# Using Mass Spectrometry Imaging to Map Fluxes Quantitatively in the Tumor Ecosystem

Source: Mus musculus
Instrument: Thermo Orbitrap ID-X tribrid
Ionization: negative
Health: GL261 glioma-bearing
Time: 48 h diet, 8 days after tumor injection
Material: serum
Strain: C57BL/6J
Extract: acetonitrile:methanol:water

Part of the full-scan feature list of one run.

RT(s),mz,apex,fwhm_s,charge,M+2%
455,274.906,3.5e3,35,-,-
455,195.906,3.4e3,29,-,-
455,180.952,3.2e3,35,-,-
455,224.916,3.2e3,33,-,-
455,274.021,3.1e3,33,-,-
455,256.898,3.1e3,24,-,-
455,95.953,2.9e3,27,-,-
455,236.921,2.9e3,35,-,-
455,376.855,2.8e3,49,-,-
455,414.876,2.5e3,29,-,-
457,116.072,1.6e4,13,-,-
457,234.916,1.5e4,13,-,-
457,96.977,1.4e4,40,-,-
457,235.953,8.7e3,27,-,-
457,294.916,7.9e3,38,-,-
457,336.872,5.3e3,42,-,-
457,132.868,4.8e3,33,-,-
457,134.865,3.9e3,29,-,-
457,122.908,3.7e3,22,-,-
457,334.873,3.4e3,29,-,-
457,218.911,2.9e3,35,-,-
457,88.041,2.6e3,20,-,-
460,125.900,2.6e4,22,-,-
460,87.009,1.7e4,31,-,-
460,127.897,4.4e3,44,-,-
460,294.182,3.7e3,42,-,-
462,154.063,1.3e5,35,1,1
462,90.028,8.7e4,53,-,-
462,274.141,4.8e3,11,-,-
462,316.898,4.6e3,40,-,-
462,134.047,4.4e3,40,-,-
462,155.947,4.3e3,20,-,-
462,258.903,2.9e3,33,-,-
462,185.084,2.8e3,47,-,-
464,116.072,2.3e4,44,-,-
464,166.054,2.2e4,44,-,-
464,235.170,4.8e3,64,-,-
464,92.022,4.7e3,33,-,-
464,107.935,3.9e3,51,-,-
464,168.981,3.4e3,35,-,-
464,221.155,3.3e3,44,-,-
464,173.959,3.2e3,29,-,-
464,260.892,3.1e3,38,-,-
464,312.901,2.7e3,44,-,-
464,109.041,2.7e3,49,-,-
464,285.134,2.6e3,40,-,-
464,274.909,2.5e3,31,-,-
466,123.902,6.2e4,38,-,-
466,369.063,8.7e3,11,-,-
466,68.996,7.1e3,15,-,-
466,209.030,6.2e3,18,-,-
466,481.001,6.1e3,18,1,48
466,118.993,6.0e3,53,-,-
466,80.965,5.4e3,44,-,-
466,255.226,5.2e3,47,-,-
466,154.965,4.9e3,42,-,-
466,237.127,4.6e3,44,-,-
466,93.010,4.6e3,22,-,-
466,545.041,3.3e3,13,-,-
466,105.971,3.1e3,27,-,-
468,130.088,4.5e4,42,-,-
468,149.009,3.8e4,11,-,-
468,428.092,3.3e4,13,1,28
468,368.060,2.0e4,11,-,-
468,370.066,1.0e4,13,-,-
468,523.059,7.4e3,13,1,29
468,371.070,6.6e3,15,1,-
468,77.970,2.9e3,44,-,-
468,485.996,2.9e3,11,-,-
468,75.009,2.8e3,44,-,-
468,471.052,2.8e3,11,-,-
468,210.034,2.6e3,9,-,-
468,136.863,2.6e3,20,-,-
468,212.981,2.5e3,51,-,-
471,447.063,1.4e4,15,1,-
471,128.035,6.4e3,55,-,-
471,91.024,6.1e3,42,-,-
471,449.070,5.1e3,13,-,-
471,220.147,5.0e3,47,-,-
471,469.045,4.8e3,15,1,-
471,103.042,4.7e3,47,-,-
471,450.074,3.7e3,13,-,-
471,133.015,3.6e3,13,-,-
471,185.082,3.4e3,58,-,-
471,203.834,3.2e3,53,-,-
471,209.032,3.1e3,22,-,-
471,124.040,2.9e3,69,-,-
471,162.986,2.5e3,35,-,-
473,91.031,4.3e4,29,1,-
473,105.936,2.4e4,33,-,-
473,174.949,1.0e4,16,-,-
473,166.056,8.9e3,51,-,-
473,93.009,7.4e3,44,-,-
473,68.996,6.4e3,35,-,-
473,92.036,4.1e3,38,-,-
473,176.046,3.8e3,33,-,-
473,115.077,3.3e3,44,-,-
473,154.967,3.0e3,29,-,-
473,155.065,2.7e3,44,-,-
473,220.149,2.7e3,116,-,-
